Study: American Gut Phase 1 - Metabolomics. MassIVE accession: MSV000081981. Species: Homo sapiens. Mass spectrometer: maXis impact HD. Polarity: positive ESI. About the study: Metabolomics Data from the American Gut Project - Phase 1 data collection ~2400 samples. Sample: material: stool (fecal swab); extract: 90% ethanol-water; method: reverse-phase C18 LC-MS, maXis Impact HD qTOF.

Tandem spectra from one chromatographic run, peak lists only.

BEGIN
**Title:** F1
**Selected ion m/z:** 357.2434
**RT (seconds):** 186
• 89.0600:999
• 340.2137:416
• 133.0840:379
• 177.1168:306
• 124.0803:235
• 155.0971:186
• 340.7044:155
• 351.6976:153
• 188.1041:151
• 351.2055:109
• 233.0745:104
• 205.0935:97
• 86.1001:95
• 115.0752:95
• 221.1356:89
• 168.1063:80
• 207.0534:80
• 339.9961:80
END

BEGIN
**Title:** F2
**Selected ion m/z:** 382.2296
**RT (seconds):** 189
• 89.0591:999
• 373.2168:451
• 133.0848:317
• 177.1115:262
• 166.0911:243
• 188.1031:243
• 359.1765:210
• 144.0763:198
• 163.0297:128
• 287.1127:99
• 144.1806:82
• 371.7437:82
• 251.0670:78
• 277.1920:76
• 146.0933:74
• 344.3760:74
• 215.0961:72
• 134.0862:70
END

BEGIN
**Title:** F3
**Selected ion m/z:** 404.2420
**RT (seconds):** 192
• 89.0601:999
• 133.0877:876
• 395.2245:667
• 144.0779:407
• 254.1449:389
• 166.0902:378
• 177.1111:373
• 210.1198:278
• 90.0636:191
• 87.0425:187
• 221.1380:178
• 188.1038:173
• 395.7307:168
• 131.0724:148
• 384.7375:148
• 321.1240:132
• 163.0256:114
• 134.0913:112
END

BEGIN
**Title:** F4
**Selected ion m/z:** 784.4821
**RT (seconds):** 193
• 784.4916:999
• 767.4885:156
• 395.0716:139
• 177.1102:134
• 79.0559:131
• 89.0605:117
• 311.1904:103
• 538.1786:100
• 363.1863:95
• 255.2059:89
• 353.2171:89
• 515.1031:89
• 743.5996:89
• 707.2621:86
• 713.0416:86
• 735.9640:86
• 505.0226:83
• 670.8985:83
END

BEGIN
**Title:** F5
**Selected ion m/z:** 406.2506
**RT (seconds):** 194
• 133.0867:999
• 89.0592:725
• 155.1003:221
• 124.0839:205
• 199.1270:175
• 87.0453:162
• 80.0567:155
• 146.0925:145
• 221.1382:135
• 177.1153:122
• 102.0676:112
• 193.0496:100
• 237.0717:91
• 178.1147:85
• 406.2513:72
• 175.0937:51
• 90.0636:47
• 111.0730:40
END

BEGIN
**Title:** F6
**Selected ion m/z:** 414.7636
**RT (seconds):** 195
• 89.0606:999
• 133.0871:568
• 177.1138:464
• 221.1411:253
• 102.0691:225
• 199.1255:196
• 155.0994:169
• 80.0561:154
• 243.1503:146
• 265.1643:139
• 406.2504:107
• 201.1246:89
• 146.0913:86
• 178.1138:66
• 406.7633:65
• 87.0400:64
• 134.0922:64
• 107.0677:58
END

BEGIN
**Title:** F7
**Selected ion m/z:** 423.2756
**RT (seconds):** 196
• 89.0599:999
• 133.0857:720
• 406.2511:592
• 177.1123:516
• 221.1386:442
• 414.7646:325
• 199.1294:310
• 188.1030:299
• 144.0826:240
• 210.1171:199
• 385.3124:155
• 166.0891:149
• 243.1510:149
• 421.2458:149
• 191.1877:132
• 417.2362:129
• 155.1055:111
• 124.0830:105
END

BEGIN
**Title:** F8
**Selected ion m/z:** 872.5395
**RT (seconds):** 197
• 872.5494:999
• 133.0888:518
• 177.1135:322
• 89.0610:248
• 117.0891:142
• 856.5104:140
• 855.5094:137
• 770.7911:106
• 219.1447:95
• 139.0824:81
• 267.1853:81
• 741.1652:81
• 516.8682:79
• 155.0701:77
• 340.9690:77
• 395.1707:77
• 564.7983:77
• 815.1188:72
END

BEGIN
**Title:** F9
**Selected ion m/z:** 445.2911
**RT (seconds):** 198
• 89.0595:999
• 133.0870:660
• 428.2610:522
• 177.1127:369
• 193.0503:289
• 428.7641:250
• 436.7744:243
• 221.1401:214
• 437.2765:198
• 232.1323:179
• 210.1189:161
• 243.1531:152
• 439.2516:136
• 102.0691:131
• 144.0784:126
• 87.0457:124
• 90.0621:103
• 384.2385:97
END

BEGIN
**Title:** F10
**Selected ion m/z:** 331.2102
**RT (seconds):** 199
• 331.2100:999
• 329.1872:131
• 225.0438:35
• 121.1011:26
• 277.1284:25
• 285.1356:25
• 291.0395:25
• 295.1913:24
• 292.7771:20
• 329.0845:20
• 97.1039:19
• 289.1067:19
• 200.1067:18
• 192.0287:18
• 91.0481:16
• 269.1446:16
• 135.0024:15
• 235.0567:15
END

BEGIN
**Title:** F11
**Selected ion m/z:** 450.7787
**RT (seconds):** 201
• 89.0592:999
• 177.1136:865
• 133.0874:673
• 221.1317:306
• 166.0950:227
• 190.1230:206
• 243.1537:175
• 263.1203:172
• 175.1017:161
• 397.2509:161
• 369.1331:124
• 376.1432:106
• 146.0892:103
• 434.2503:103
• 442.4626:103
• 145.0616:96
• 194.9940:93
• 212.8670:93
END

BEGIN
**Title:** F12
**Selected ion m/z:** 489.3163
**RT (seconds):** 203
• 133.0860:999
• 89.0608:960
• 177.1127:574
• 480.8017:388
• 472.2928:354
• 483.2762:345
• 481.3059:338
• 221.1422:236
• 155.1005:204
• 232.1311:192
• 193.0491:181
• 80.0559:177
• 102.0688:156
• 483.7823:155
• 265.1634:142
• 199.1292:131
• 243.1527:125
• 287.1773:125
END

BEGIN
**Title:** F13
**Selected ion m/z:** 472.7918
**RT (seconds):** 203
• 133.0856:999
• 89.0612:914
• 177.1131:770
• 265.1681:219
• 155.1016:196
• 193.0512:153
• 102.0709:143
• 90.0619:138
• 175.0995:129
• 221.1395:126
• 146.0938:105
• 461.2638:101
• 441.2746:88
• 80.0543:86
• 178.1190:86
• 465.7891:85
• 91.0763:83
• 363.7607:73
END

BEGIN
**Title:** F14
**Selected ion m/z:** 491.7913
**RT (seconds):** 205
• 133.0879:999
• 89.0600:974
• 177.1122:547
• 193.0504:528
• 254.1438:401
• 221.1395:339
• 155.0994:220
• 483.2814:208
• 146.0944:199
• 124.0814:193
• 237.0840:185
• 166.0895:177
• 131.0677:160
• 232.1381:154
• 480.8011:134
• 168.1049:119
• 102.0690:117
• 117.0894:109
END

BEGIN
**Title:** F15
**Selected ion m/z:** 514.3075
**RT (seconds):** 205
• 133.0854:999
• 89.0598:695
• 505.2980:595
• 177.1135:298
• 188.1038:295
• 505.7943:260
• 502.8174:245
• 494.3031:213
• 210.1200:206
• 221.1420:196
• 254.1385:196
• 276.1664:160
• 503.3237:154
• 511.3345:150
• 199.1245:135
• 232.1323:135
• 494.8091:135
• 495.3207:133
END

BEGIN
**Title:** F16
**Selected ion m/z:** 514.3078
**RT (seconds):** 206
• 133.0868:999
• 89.0606:743
• 177.1131:588
• 505.2911:329
• 503.3201:249
• 199.1306:232
• 188.1046:222
• 221.1398:198
• 276.1595:196
• 502.8139:175
• 265.1654:154
• 166.0888:151
• 146.0949:149
• 102.0700:145
• 495.3019:141
• 210.1151:124
• 254.1435:115
• 511.8443:105
END

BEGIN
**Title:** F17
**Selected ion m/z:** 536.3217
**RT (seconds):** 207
• 133.0864:999
• 193.0506:612
• 89.0613:574
• 527.3022:550
• 177.1137:364
• 210.1186:313
• 525.3326:301
• 188.1018:208
• 533.8461:203
• 221.1387:192
• 527.8082:186
• 525.8339:185
• 254.1444:171
• 243.1506:168
• 232.1328:166
• 517.3227:164
• 528.3132:162
• 524.8354:130
END

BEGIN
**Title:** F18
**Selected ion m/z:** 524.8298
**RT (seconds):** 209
• 133.0854:999
• 89.0602:858
• 221.1381:336
• 177.1122:296
• 516.3149:172
• 524.8354:172
• 243.1535:168
• 166.0935:162
• 90.0627:155
• 102.0687:132
• 523.2711:126
• 327.2057:113
• 210.1181:111
• 199.1294:100
• 339.7205:96
• 274.2088:94
• 397.2376:92
• 134.0902:87
END

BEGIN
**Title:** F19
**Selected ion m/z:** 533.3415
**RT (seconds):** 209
• 133.0871:999
• 89.0607:753
• 193.0501:552
• 524.8253:536
• 177.1130:495
• 525.3325:341
• 221.1383:336
• 516.3186:265
• 254.1437:244
• 265.1635:225
• 166.0923:211
• 533.3351:203
• 188.1122:195
• 516.8248:176
• 178.1163:171
• 210.1158:157
• 527.8090:152
• 87.0446:146
END

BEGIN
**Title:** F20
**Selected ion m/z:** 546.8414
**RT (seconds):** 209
• 133.0867:999
• 89.0602:722
• 177.1139:338
• 221.1362:220
• 243.1508:153
• 166.0924:111
• 124.0807:100
• 265.1610:98
• 545.2914:90
• 144.0749:77
• 199.1237:73
• 538.8294:66
• 210.1175:63
• 317.7055:63
• 276.1535:57
• 90.0634:55
• 353.2157:53
• 88.0465:52
END

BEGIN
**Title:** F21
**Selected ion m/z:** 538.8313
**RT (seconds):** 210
• 133.0868:999
• 89.0609:907
• 177.1120:790
• 155.0988:297
• 124.0813:248
• 193.0524:222
• 221.1414:150
• 199.1284:148
• 164.1056:135
• 87.0452:122
• 80.0554:118
• 188.1068:104
• 527.8208:104
• 178.1176:80
• 134.0879:79
• 194.0492:79
• 90.0590:72
• 222.1460:71
END

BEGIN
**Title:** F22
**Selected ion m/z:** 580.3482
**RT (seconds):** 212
• 89.0603:999
• 177.1125:699
• 133.0854:687
• 193.0505:664
• 568.8544:650
• 571.3356:519
• 569.3548:376
• 577.3672:298
• 210.1152:278
• 571.8311:215
• 577.8708:213
• 569.8657:212
• 578.3728:212
• 134.0899:202
• 254.1449:202
• 580.3519:195
• 221.1378:159
• 265.1677:157
END

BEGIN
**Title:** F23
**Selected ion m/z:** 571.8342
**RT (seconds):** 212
• 89.0599:999
• 133.0871:830
• 177.1116:383
• 221.1411:210
• 87.0452:142
• 144.0785:120
• 265.1682:115
• 243.1511:107
• 232.1298:101
• 134.0868:86
• 568.8589:86
• 102.0685:83
• 107.0729:83
• 165.0873:83
• 80.0550:81
• 175.0986:78
• 320.1815:75
• 155.0980:69
END

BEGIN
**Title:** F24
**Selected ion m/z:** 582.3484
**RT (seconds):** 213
• 133.0859:999
• 177.1097:588
• 221.1378:498
• 243.1517:474
• 89.0607:409
• 579.8411:338
• 199.1262:249
• 571.8419:228
• 131.0718:216
• 265.1651:205
• 193.0495:203
• 87.0458:196
• 580.3501:194
• 563.2681:188
• 188.1056:174
• 276.1614:153
• 124.0799:143
• 237.0744:143
END

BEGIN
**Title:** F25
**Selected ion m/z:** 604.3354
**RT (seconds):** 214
• 604.3366:999
• 601.8628:711
• 602.3601:506
• 593.3460:421
• 89.0600:361
• 133.0856:333
• 177.1116:229
• 593.8467:168
• 193.0497:132
• 237.0792:82
• 166.0880:77
• 188.1075:77
• 594.3516:75
• 276.1562:72
• 601.3299:69
• 210.1158:60
• 447.3839:53
• 232.1297:51
END

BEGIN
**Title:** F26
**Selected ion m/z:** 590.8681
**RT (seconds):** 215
• 89.0594:999
• 133.0857:895
• 177.1142:621
• 221.1343:263
• 117.0901:257
• 155.0980:230
• 243.1533:224
• 261.1253:211
• 199.1290:203
• 230.1500:203
• 317.0964:175
• 188.1022:150
• 219.1290:145
• 175.0945:137
• 219.0751:120
• 393.2131:120
• 309.1916:118
• 317.7027:107
END

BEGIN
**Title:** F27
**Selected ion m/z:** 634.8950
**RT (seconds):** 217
• 133.0864:999
• 177.1124:498
• 89.0608:324
• 221.1375:252
• 199.1261:203
• 634.8933:162
• 134.0949:151
• 188.1030:142
• 111.0751:105
• 633.3495:101
• 243.1532:99
• 252.1641:99
• 626.3888:93
• 144.0736:86
• 397.2449:74
• 317.7047:72
• 265.1648:70
• 631.8586:70
END

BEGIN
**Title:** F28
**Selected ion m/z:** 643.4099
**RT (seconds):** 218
• 643.4059:999
• 634.8954:657
• 89.0609:654
• 133.0867:397
• 635.3990:263
• 177.1110:181
• 637.3732:173
• 221.1393:158
• 635.9012:97
• 276.1569:96
• 166.0877:90
• 397.2442:89
• 124.0829:85
• 232.1328:82
• 637.8671:61
• 144.0779:60
• 295.7018:59
• 612.8969:57
END

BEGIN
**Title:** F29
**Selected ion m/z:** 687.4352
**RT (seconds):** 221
• 687.4303:999
• 89.0606:737
• 133.0862:587
• 678.9282:358
• 679.4193:334
• 177.1143:290
• 681.4053:186
• 87.0467:139
• 265.0898:108
• 681.9081:108
• 232.1430:104
• 320.1850:104
• 186.9906:100
• 146.1052:97
• 131.0917:95
• 134.0997:95
• 685.3530:89
• 175.0942:87
END

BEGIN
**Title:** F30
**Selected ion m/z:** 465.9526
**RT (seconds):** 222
• 177.1132:999
• 133.0877:968
• 89.0592:906
• 131.0730:365
• 87.0450:285
• 221.1443:281
• 144.0743:263
• 188.1070:263
• 155.0901:213
• 243.1530:210
• 199.1247:207
• 124.0842:204
• 210.1156:176
• 271.1280:170
• 80.0562:164
• 464.3040:155
• 177.0848:145
• 421.1245:136
END

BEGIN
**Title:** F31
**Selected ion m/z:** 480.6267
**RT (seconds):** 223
• 89.0607:999
• 133.0871:992
• 177.1132:550
• 80.0537:259
• 166.0897:237
• 199.1278:226
• 474.9574:219
• 243.1516:214
• 221.1387:205
• 190.1218:174
• 102.0673:165
• 113.0596:139
• 155.0973:136
• 276.1502:136
• 168.1022:127
• 178.1163:120
• 107.0717:115
• 337.7028:113
END

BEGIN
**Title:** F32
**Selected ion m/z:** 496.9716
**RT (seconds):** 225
• 133.0871:999
• 89.0608:863
• 177.1135:677
• 221.1391:487
• 155.1005:349
• 124.0824:307
• 102.0674:289
• 87.0459:270
• 199.1280:200
• 243.1494:190
• 396.3334:145
• 134.0916:144
• 146.0930:140
• 276.1624:140
• 188.1036:130
• 416.3644:128
• 210.1112:124
• 168.1036:120
END

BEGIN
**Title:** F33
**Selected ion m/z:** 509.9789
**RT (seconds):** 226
• 177.1127:999
• 89.0609:845
• 133.0865:702
• 166.0901:523
• 102.0678:428
• 221.1377:375
• 155.0996:370
• 199.1251:367
• 188.1062:307
• 243.1545:302
• 144.0786:252
• 265.1652:237
• 254.1487:201
• 80.0549:179
• 477.2913:164
• 134.0912:121
• 197.1164:118
• 87.0419:116
END

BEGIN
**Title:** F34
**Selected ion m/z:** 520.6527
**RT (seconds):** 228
• 133.0858:999
• 89.0607:774
• 177.1098:478
• 221.1396:266
• 80.0556:241
• 166.0904:205
• 146.0938:198
• 102.0689:148
• 199.1239:137
• 206.7675:125
• 124.0832:123
• 95.0819:102
• 481.2718:100
• 188.1080:96
• 155.1016:93
• 243.1576:89
• 276.1584:89
• 271.1352:84
END

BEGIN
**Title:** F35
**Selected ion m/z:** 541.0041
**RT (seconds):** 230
• 133.0849:999
• 89.0596:815
• 155.1023:342
• 177.1131:328
• 87.0462:288
• 188.1056:260
• 243.1521:250
• 210.1228:220
• 166.0895:191
• 533.9905:161
• 146.0995:158
• 221.1428:158
• 215.1288:144
• 124.0812:128
• 371.2250:128
• 107.0671:125
• 265.1553:116
• 168.1087:109
END

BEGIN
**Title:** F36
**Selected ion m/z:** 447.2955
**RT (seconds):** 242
• 447.2942:999
• 428.3200:149
• 429.3203:132
• 161.1354:54
• 247.1259:30
• 81.0730:28
• 371.1758:25
• 156.1073:23
• 430.3207:23
• 195.0977:22
• 420.0423:22
• 219.1303:21
• 305.0595:21
• 329.1363:21
• 387.0681:21
• 113.0633:20
• 189.0916:20
• 426.0509:20
END

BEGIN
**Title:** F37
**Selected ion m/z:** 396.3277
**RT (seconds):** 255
• 396.3258:999
• 360.2667:114
• 193.1979:85
• 229.1698:71
• 155.0829:69
• 387.0834:69
• 378.8425:67
• 155.1074:56
• 205.0535:54
• 214.0787:49
• 227.1978:49
• 201.1327:47
• 335.2334:47
• 97.1054:45
• 166.1558:42
• 308.9092:42
• 361.2728:40
• 174.1160:38
END

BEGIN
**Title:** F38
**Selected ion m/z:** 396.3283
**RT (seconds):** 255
• 396.3266:999
• 361.2386:114
• 394.2319:98
• 335.1798:91
• 243.9369:85
• 346.2046:65
• 385.4674:65
• 215.1648:62
• 96.0576:58
• 203.1260:58
• 292.9688:56
• 297.0117:56
• 263.1681:54
• 249.0091:53
• 339.1180:53
• 211.1411:51
• 285.9270:49
• 336.1982:49
END

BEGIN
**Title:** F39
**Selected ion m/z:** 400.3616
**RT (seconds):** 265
• 398.3423:999
END

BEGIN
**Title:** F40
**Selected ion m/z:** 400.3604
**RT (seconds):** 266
• 398.3417:999
• 400.3553:179
END

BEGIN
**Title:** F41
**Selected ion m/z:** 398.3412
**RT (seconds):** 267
• 398.3423:999
• 396.3249:20
END

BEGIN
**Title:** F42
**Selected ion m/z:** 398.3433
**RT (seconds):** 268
• 398.3423:999
• 396.3292:12
END

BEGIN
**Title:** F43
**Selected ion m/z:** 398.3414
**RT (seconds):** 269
• 398.3419:999
• 396.3264:6
END

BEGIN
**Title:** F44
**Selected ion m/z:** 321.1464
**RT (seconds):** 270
• 321.1441:999
• 199.1712:167
• 300.9298:154
• 219.1194:118
• 273.9042:102
• 280.1602:102
• 311.0888:102
• 309.0927:98
• 263.1231:95
• 275.1642:95
• 256.1306:92
• 274.1486:92
• 129.0693:85
• 318.7963:79
• 157.1294:75
• 290.2025:75
• 211.1429:72
• 273.2218:72
END

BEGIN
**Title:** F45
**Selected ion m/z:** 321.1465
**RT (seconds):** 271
• 321.1469:999
• 237.0568:118
• 274.0527:115
• 176.1158:90
• 189.1209:85
• 257.1159:85
• 91.0471:78
• 167.0710:75
• 315.1484:75
• 319.1326:73
• 154.0946:65
• 295.1176:63
• 296.1212:63
• 126.0894:55
• 247.0486:55
• 261.0678:53
• 233.1508:50
• 319.2260:50
END

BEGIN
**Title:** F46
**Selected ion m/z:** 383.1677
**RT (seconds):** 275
• 383.1722:999
• 121.1009:223
• 367.2285:162
• 381.1782:135
• 323.1578:130
• 171.0802:92
• 263.1278:80
• 192.0943:78
• 157.0610:76
• 147.0800:74
• 349.2142:74
• 186.1007:72
• 237.1487:72
• 290.1353:69
• 321.2204:69
• 137.1202:67
• 79.0587:65
• 99.9856:63
END

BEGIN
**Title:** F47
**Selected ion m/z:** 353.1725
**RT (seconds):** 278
• 353.1738:999
• 193.0994:151
• 329.6767:98
• 270.9572:92
• 253.1336:80
• 224.9584:77
• 209.0677:68
• 218.1038:68
• 317.1489:68
• 351.2211:68
• 323.0919:65
• 249.0956:53
• 258.1913:47
END

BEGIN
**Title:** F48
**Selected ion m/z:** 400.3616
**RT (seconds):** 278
• 400.3589:999
• 398.3407:537
• 366.9882:31
• 211.1457:24
• 379.4543:22
END

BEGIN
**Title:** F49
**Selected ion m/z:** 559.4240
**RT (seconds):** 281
• 117.0922:999
• 175.1325:903
• 541.3997:698
• 233.1756:306
• 542.4100:296
• 234.1803:253
• 118.0985:196
• 542.3799:191
• 255.1631:182
• 490.9868:177
• 559.4167:177
• 252.9633:163
• 188.9235:153
• 298.9957:148
• 533.2822:148
• 237.1451:143
• 436.7992:139
• 169.1185:134
END

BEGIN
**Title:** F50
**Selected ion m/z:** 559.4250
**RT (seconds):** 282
• 541.3945:999
• 559.4203:974
• 175.1350:888
• 117.0909:685
• 233.1769:605
• 542.4023:321
• 89.0612:290
• 425.3090:265
• 135.1037:253
• 386.9570:247
• 111.0837:241
• 375.1260:228
• 539.9691:228
• 496.1017:222
• 535.2458:216
• 431.2003:210
• 547.6516:203
• 177.1142:197
END

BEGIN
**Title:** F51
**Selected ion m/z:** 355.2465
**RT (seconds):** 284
• 355.2480:999
• 213.0729:85
• 174.1196:63
• 315.0878:61
• 175.1543:58
• 291.2229:58
• 91.0515:54
• 307.1727:54
• 313.1898:54
• 211.0053:52
• 233.1041:52
• 243.2067:52
• 337.1790:50
• 155.9783:48
• 213.1664:46
• 223.0789:45
• 308.8727:45
• 117.0756:43
END

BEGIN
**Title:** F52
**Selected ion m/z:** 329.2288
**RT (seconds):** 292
• 329.2302:999
• 98.9847:220
• 147.1140:109
• 327.2742:109
• 81.0726:93
• 164.1208:91
• 301.7392:88
• 149.1405:78
• 117.0671:75
• 228.0727:72
• 142.0786:70
• 82.9459:67
• 149.0959:65
• 316.0602:65
• 83.0204:62
• 207.1748:62
• 169.0980:60
• 189.1638:54
END

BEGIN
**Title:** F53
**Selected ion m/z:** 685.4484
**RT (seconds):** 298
• 343.2286:999
• 121.0646:432
• 269.1901:376
• 344.2341:198
• 163.1488:131
• 161.0968:129
• 135.1181:126
• 297.2204:118
• 326.2222:86
• 270.1953:83
• 325.2112:78
• 307.2056:75
• 345.2324:71
• 191.1409:62
• 343.1344:46
• 84.9651:43
• 122.0692:43
• 177.1658:43
END

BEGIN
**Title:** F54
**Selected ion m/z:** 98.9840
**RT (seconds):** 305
• 98.9854:999
• 80.9735:99
• 97.0282:97
• 90.0952:50
END

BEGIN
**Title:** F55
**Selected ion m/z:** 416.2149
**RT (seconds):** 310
• 119.0855:999
• 120.0883:142
• 135.0792:101
• 391.1407:61
• 161.1357:51
• 409.1473:43
END

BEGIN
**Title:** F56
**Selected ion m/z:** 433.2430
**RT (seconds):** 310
• 119.0863:999
• 415.2107:335
• 135.0818:291
• 281.1405:258
• 91.0405:97
• 391.1442:95
• 416.2213:95
• 120.0896:94
• 91.0525:89
• 147.0669:89
• 277.0100:75
• 153.0918:56
• 412.1302:43
• 133.0558:41
• 282.1310:41
• 414.2806:41
END

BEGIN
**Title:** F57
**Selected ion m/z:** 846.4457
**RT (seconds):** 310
• 437.1938:999
• 415.2138:586
• 135.0812:321
• 119.0868:291
• 271.7887:128
• 416.2037:113
• 438.1875:100
• 417.2303:93
• 263.1374:80
• 434.2698:80
• 655.2376:80
• 303.1702:78
• 437.1528:76
• 497.3553:74
• 357.2642:70
• 285.2055:67
• 483.2985:67
• 763.2245:67
END

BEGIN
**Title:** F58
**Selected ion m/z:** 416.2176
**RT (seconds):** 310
• 119.0866:999
• 120.0904:331
• 135.0810:111
• 133.0651:99
• 409.1596:87
• 391.1473:79
• 107.0873:63
• 221.1575:62
• 281.1357:49
• 91.0550:46
• 121.0934:46
END

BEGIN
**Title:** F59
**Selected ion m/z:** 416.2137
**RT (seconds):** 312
• 119.0863:999
• 135.0794:383
• 120.0878:245
• 391.1450:94
• 221.1560:71
• 409.1557:69
• 357.1427:67
• 107.0841:65
• 109.0277:65
• 174.9879:61
• 106.9507:59
• 285.8867:59
• 121.0937:58
• 203.1139:58
• 242.9776:56
• 356.3802:56
• 129.0559:52
• 245.1502:52
END

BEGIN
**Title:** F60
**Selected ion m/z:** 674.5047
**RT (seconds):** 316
• 674.5104:999
• 657.4791:266
• 117.0909:236
• 175.1335:127
• 658.4824:113
• 357.1559:100
• 330.2015:77
• 234.1663:51
• 233.1749:49
• 645.8861:47
• 466.3603:46
• 407.3138:45
• 547.7781:43
• 147.0867:38
• 465.3495:38
• 177.1169:36
• 200.0637:36
• 418.2505:36
END

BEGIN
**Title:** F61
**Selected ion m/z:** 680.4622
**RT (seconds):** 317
• 680.4613:999
• 335.1633:130
• 556.3195:85
• 601.3287:79
• 256.1774:74
• 224.0620:73
• 522.2116:64
• 677.2801:64
• 513.2614:63
• 119.0890:61
• 397.1252:61
• 405.1801:61
• 577.0623:61
• 640.3420:59
• 275.1522:57
• 336.1824:57
• 352.0569:56
• 387.1685:56
END

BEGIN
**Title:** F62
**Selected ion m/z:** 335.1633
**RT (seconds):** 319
• 335.1632:999
• 295.2371:82
• 299.2502:70
• 207.1399:66
• 217.0648:66
• 150.0583:60
• 165.1256:58
• 280.2323:56
• 231.2345:54
• 257.1855:54
• 91.0535:50
• 169.1200:48
• 273.1845:46
• 332.7382:46
• 186.0120:42
• 333.2010:42
• 89.0579:40
• 211.0980:38
END

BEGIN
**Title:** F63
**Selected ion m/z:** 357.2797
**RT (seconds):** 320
• 357.2814:999
• 107.0862:289
• 121.1016:240
• 109.1028:235
• 159.1137:209
• 119.0871:204
• 149.1349:204
• 193.1237:204
• 355.2447:200
• 175.1450:195
• 339.2836:195
• 216.1825:182
• 313.1859:182
• 334.0953:164
• 130.0836:160
• 148.1154:160
• 173.1383:160
• 218.1300:151
END

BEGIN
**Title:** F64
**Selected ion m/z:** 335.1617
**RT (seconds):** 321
• 335.1602:999
• 191.0957:153
• 165.0412:82
• 299.1660:82
• 306.0798:65
• 317.2461:62
• 299.2026:53
• 141.0657:50
END

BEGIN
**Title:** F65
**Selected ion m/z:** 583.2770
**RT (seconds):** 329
• 583.2783:999
• 581.2941:709
• 523.2363:194
• 201.1617:180
• 147.1183:128
• 133.0870:96
• 463.2303:86
• 173.1336:84
• 521.2609:84
• 523.2775:80
• 220.1302:78
• 272.1520:72
• 558.9824:72
• 580.2718:72
• 180.1870:70
• 339.1915:70
• 145.1006:68
• 341.1951:68
END

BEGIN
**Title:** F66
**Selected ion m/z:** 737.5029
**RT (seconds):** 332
• 737.5070:999
• 133.0862:83
• 735.3304:83
• 717.3245:72
• 679.4189:68
• 297.1824:67
• 713.3182:64
• 409.2720:59
• 357.2011:55
• 619.3568:55
• 158.1120:54
• 326.7141:52
• 689.3038:52
• 735.4855:52
• 143.0874:51
• 369.2337:49
• 691.0414:49
• 428.6965:48
END

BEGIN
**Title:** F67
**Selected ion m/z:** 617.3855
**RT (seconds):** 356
• 617.3849:999
• 393.9680:827
• 246.9201:781
• 540.0095:726
• 269.9382:659
• 311.9504:630
• 476.0002:541
• 455.9860:495
• 614.4144:474
• 245.9363:470
• 89.0613:432
• 232.9251:428
• 477.9855:424
• 331.9445:407
• 349.9633:399
• 243.9397:378
• 413.9778:378
• 290.9215:319
END

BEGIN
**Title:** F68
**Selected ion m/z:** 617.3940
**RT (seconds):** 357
• 540.0071:999
• 245.9415:551
• 133.0880:515
• 393.9780:452
• 614.4166:448
• 267.9417:434
• 247.9321:431
• 269.9391:427
• 455.9936:396
• 246.9218:378
• 475.9996:378
• 289.9392:343
• 287.9448:335
• 351.9637:335
• 311.9481:332
• 291.9363:307
• 373.9673:307
• 87.0430:290
END

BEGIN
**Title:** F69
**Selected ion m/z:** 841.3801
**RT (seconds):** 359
• 841.3886:999
• 839.4189:453
• 781.3676:329
• 279.2134:153
• 837.4200:151
• 129.0726:136
• 339.2356:118
• 121.0948:105
• 280.2148:103
• 839.2497:103
• 721.3318:101
• 782.3782:95
• 123.1165:93
• 783.3721:93
• 838.4208:93
• 679.8246:91
• 771.7347:91
• 298.1872:89
END

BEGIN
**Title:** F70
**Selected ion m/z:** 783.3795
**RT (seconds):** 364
• 783.3792:999
• 781.4015:837
• 721.3783:477
• 133.0890:425
• 781.5224:353
• 133.1061:252
• 722.3817:245
• 89.0610:232
• 723.3835:232
• 171.1183:228
• 723.3455:211
• 177.1110:204
• 389.2213:190
• 199.1488:180
• 421.2666:176
• 663.3244:176
• 762.4566:176
• 481.2871:162
END

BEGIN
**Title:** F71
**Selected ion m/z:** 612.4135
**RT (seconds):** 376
• 612.4202:999
• 133.0868:701
• 89.0597:621
• 603.9004:620
• 227.2013:447
• 177.1115:423
• 247.2058:418
• 291.2328:347
• 606.3809:265
• 604.4045:205
• 85.1033:191
• 335.2638:187
• 117.0904:184
• 495.2552:181
• 221.1415:172
• 610.3421:157
• 541.3273:150
• 121.0636:148
END

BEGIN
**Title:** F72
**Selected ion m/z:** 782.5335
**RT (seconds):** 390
• 782.5323:999
• 778.5762:87
• 780.5299:72
• 133.0855:43
• 89.0602:26
• 780.4743:26
• 175.0901:25
• 779.5610:24
• 177.1137:21
• 190.1200:19
• 326.2808:19
• 105.0465:17
• 242.2829:17
• 113.1342:16
• 451.2659:15
• 722.3849:15
• 131.0621:14
• 721.3787:14
END

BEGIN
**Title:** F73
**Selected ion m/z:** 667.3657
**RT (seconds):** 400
• 667.3716:999
• 607.3494:330
• 133.0868:198
• 665.3965:190
• 321.2369:188
• 547.3344:172
• 608.3572:161
• 123.1185:148
• 545.3466:139
• 485.3241:120
• 427.2789:98
• 372.7287:90
• 145.1028:89
• 365.2631:89
• 664.4718:87
• 325.2807:85
• 607.2895:85
• 428.2877:83
END

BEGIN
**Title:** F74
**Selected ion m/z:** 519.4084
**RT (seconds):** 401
• 517.3704:999
• 345.2790:109
• 405.2973:97
• 241.1974:94
• 179.8621:73
• 369.2786:71
• 516.3870:70
• 151.0784:67
• 387.2934:67
• 121.0684:64
• 235.2147:64
• 279.2361:62
• 510.3387:59
• 517.2805:59
• 132.1082:56
• 298.1776:56
• 345.7417:55
• 403.3144:55
END
